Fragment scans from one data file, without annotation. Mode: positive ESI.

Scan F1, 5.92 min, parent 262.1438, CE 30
Peak m/z,Height
53.0087,1
206.0812,3
246.1125,2
247.1199,5
262.1436,100

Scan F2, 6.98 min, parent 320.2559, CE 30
Peak m/z,Height
108.0409,3
111.0181,3
145.9153,3
320.2558,100

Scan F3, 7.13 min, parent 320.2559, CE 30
Peak m/z,Height
70.8882,3
76.0485,3
76.0866,3
87.1053,4
201.0432,4
267.8586,4
300.3629,4
320.2557,100

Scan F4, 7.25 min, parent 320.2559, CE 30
Peak m/z,Height
58.0376,2
62.9606,2
63.0625,2
108.9185,2
119.9474,2
145.1867,2
166.1696,2
191.1915,2
285.2960,2
313.3008,2
320.2557,100

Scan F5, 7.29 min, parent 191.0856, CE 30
Peak m/z,Height
66.9309,2
165.0704,3
191.0855,100

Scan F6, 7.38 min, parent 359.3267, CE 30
Peak m/z,Height
53.0391,33
63.9921,34
70.0859,37
98.9426,35
229.2290,37
277.7427,39
280.2634,100
322.6931,36

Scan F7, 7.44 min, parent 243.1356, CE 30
Peak m/z,Height
76.0277,2
113.9644,2
127.8420,2
131.9745,2
164.1362,2
222.7726,2
243.1355,100

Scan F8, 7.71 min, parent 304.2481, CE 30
Peak m/z,Height
61.9867,9
68.9641,9
80.9065,10
121.1218,9
122.1239,10
146.0112,11
194.2491,10
200.2121,10
205.0704,9
208.8831,16
226.8933,100
280.8676,35
282.1478,9
298.8772,18

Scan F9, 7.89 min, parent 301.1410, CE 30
Peak m/z,Height
121.8959,1
209.1706,1
245.0779,2
278.0893,1
301.1409,100

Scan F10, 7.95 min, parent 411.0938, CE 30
Peak m/z,Height
161.8078,2
164.8662,2
209.2054,2
221.0007,2
247.0830,2
411.0937,100

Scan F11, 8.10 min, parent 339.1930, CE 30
Peak m/z,Height
116.9724,5
174.9901,5
177.0059,3
189.0059,5
197.0109,3
293.1249,3
298.1314,3
316.1418,7
321.1821,13
339.1930,100

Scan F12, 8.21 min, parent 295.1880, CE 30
Peak m/z,Height
68.9702,6
77.0084,6
81.0706,6
123.8716,6
127.1339,5
153.9531,7
267.2326,7
275.8851,8
295.1879,100

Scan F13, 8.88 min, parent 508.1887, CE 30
Peak m/z,Height
55.9651,56
84.0495,49
111.0788,53
166.8758,52
209.1997,100
209.2100,58
239.1698,50
244.9884,47
296.8674,47
329.2444,46
415.2919,60

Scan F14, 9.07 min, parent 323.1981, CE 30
Peak m/z,Height
80.7980,1
323.1981,100

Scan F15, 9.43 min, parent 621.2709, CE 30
Peak m/z,Height
51.0442,4
52.9747,4
69.0290,6
108.8555,4
117.1270,5
125.0246,5
196.1463,5
291.7725,6
355.3101,5
380.3369,4
396.8060,5
446.2090,7
447.2157,6
475.2142,6
533.2538,9
561.2491,18
621.2698,100

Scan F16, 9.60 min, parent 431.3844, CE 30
Peak m/z,Height
116.0572,70
128.9590,75
134.9781,73
139.8895,83
182.7930,84
209.2075,100
272.7092,78
316.3420,84

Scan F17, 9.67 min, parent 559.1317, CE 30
Peak m/z,Height
125.1083,1
126.9846,1
131.0345,1
238.0954,1
346.4287,1
485.7505,1
547.9388,1
559.1315,100

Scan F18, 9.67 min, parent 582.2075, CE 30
Peak m/z,Height
90.9605,44
106.8640,42
141.1214,38
209.2045,100
256.2658,35
304.2282,41
366.7128,41
533.0950,42
544.8383,41

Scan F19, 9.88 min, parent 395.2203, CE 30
Peak m/z,Height
116.9722,30
116.9847,27
134.9951,26
142.9669,23
174.9898,67
177.0057,64
189.0056,100
236.9783,27
244.1590,26
246.2192,24
272.7722,22
311.9627,29
331.1773,67
349.1871,96
367.1982,50

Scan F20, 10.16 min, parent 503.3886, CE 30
Peak m/z,Height
110.1131,4
141.1792,4
166.7901,4
168.1217,4
218.1011,4
231.8712,4
245.8946,4
295.9416,5
351.2309,9
503.3886,100

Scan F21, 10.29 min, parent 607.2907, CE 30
Peak m/z,Height
59.9395,5
59.9892,5
64.0372,5
65.9607,5
82.8904,4
102.0874,5
148.9108,5
165.9575,5
185.2299,5
209.2086,9
221.7414,5
288.1443,6
290.7537,5
370.0991,6
460.2254,13
461.2335,9
505.0181,5
539.0764,7
547.2694,24
607.2910,100

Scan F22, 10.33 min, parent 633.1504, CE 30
Peak m/z,Height
59.9570,2
75.9687,1
77.0731,1
95.8920,1
633.1501,100

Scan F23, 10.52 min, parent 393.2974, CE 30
Peak m/z,Height
95.9351,2
96.0412,2
96.8889,2
135.0127,2
228.8009,2
268.2066,2
274.0097,2
281.1725,3
315.3481,2
365.8456,2
393.2974,100

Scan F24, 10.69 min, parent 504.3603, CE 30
Peak m/z,Height
56.0089,65
61.0430,64
93.9976,80
208.9388,65
291.1143,100
352.0900,71
451.8411,67
457.0313,90
465.4056,70

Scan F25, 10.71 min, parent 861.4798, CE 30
Peak m/z,Height
67.0330,10
91.0620,10
94.0724,10
104.9953,11
209.2053,17
216.1314,11
226.2382,10
297.8727,11
307.2346,11
375.2495,18
570.6569,12
635.4657,100
861.4799,57

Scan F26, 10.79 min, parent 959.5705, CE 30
Peak m/z,Height
116.1261,6
215.8638,6
316.1911,5
681.3420,19
725.7725,5
807.4204,6
959.5704,100

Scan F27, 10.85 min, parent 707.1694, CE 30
Peak m/z,Height
54.0845,2
58.9321,2
62.0237,2
66.0967,2
68.0781,2
70.9965,2
85.9674,2
104.9941,2
209.2038,4
222.0471,2
281.2190,2
312.9862,2
365.2482,2
377.7923,2
528.4328,2
563.0472,2
653.5199,2
654.8953,2
707.1692,100

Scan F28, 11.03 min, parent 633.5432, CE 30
Peak m/z,Height
52.0346,5
61.0081,6
64.0543,6
81.0591,5
82.9475,5
97.9013,5
148.9166,5
150.9751,5
152.9437,5
162.8425,5
209.2041,6
218.2236,5
250.2531,5
280.8430,5
317.3351,5
409.7953,5
631.8779,5
633.5435,100

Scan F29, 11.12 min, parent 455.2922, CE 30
Peak m/z,Height
103.9057,2
132.9519,3
149.9266,3
181.9718,3
204.1859,3
270.2840,3
385.4111,2
455.2921,100

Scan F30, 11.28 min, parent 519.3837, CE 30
Peak m/z,Height
83.8889,12
149.9954,13
175.9208,14
212.0556,12
215.1401,12
309.7851,15
466.1742,17
491.3869,45
501.3710,18
519.3843,100

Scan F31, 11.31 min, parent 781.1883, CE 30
Peak m/z,Height
91.0581,9
204.0225,5
273.2397,6
355.7774,6
456.0891,6
520.3983,5
553.7162,5
582.6999,6
624.8817,7
779.4920,5
781.1860,100

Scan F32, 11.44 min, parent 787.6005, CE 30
Peak m/z,Height
91.8947,11
92.0330,9
109.8422,9
198.7945,10
211.0019,10
400.3001,16
519.2438,11
604.0795,11
642.5136,11
661.5924,12
723.1138,10
759.9438,11
778.1296,10
787.6010,100

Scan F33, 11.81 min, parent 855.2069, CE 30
Peak m/z,Height
66.0245,10
85.8930,8
156.0432,11
457.4875,10
523.0762,11
851.2672,11
855.2059,100

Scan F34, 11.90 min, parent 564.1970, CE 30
Peak m/z,Height
63.9850,76
69.0176,83
94.0618,71
140.1575,71
161.0354,100
165.9275,75
197.8784,76
201.0469,81
212.8958,84
215.9510,81
221.7804,88
244.0040,79
291.9273,81
345.9674,76
352.1574,84
432.9779,95
539.3588,86
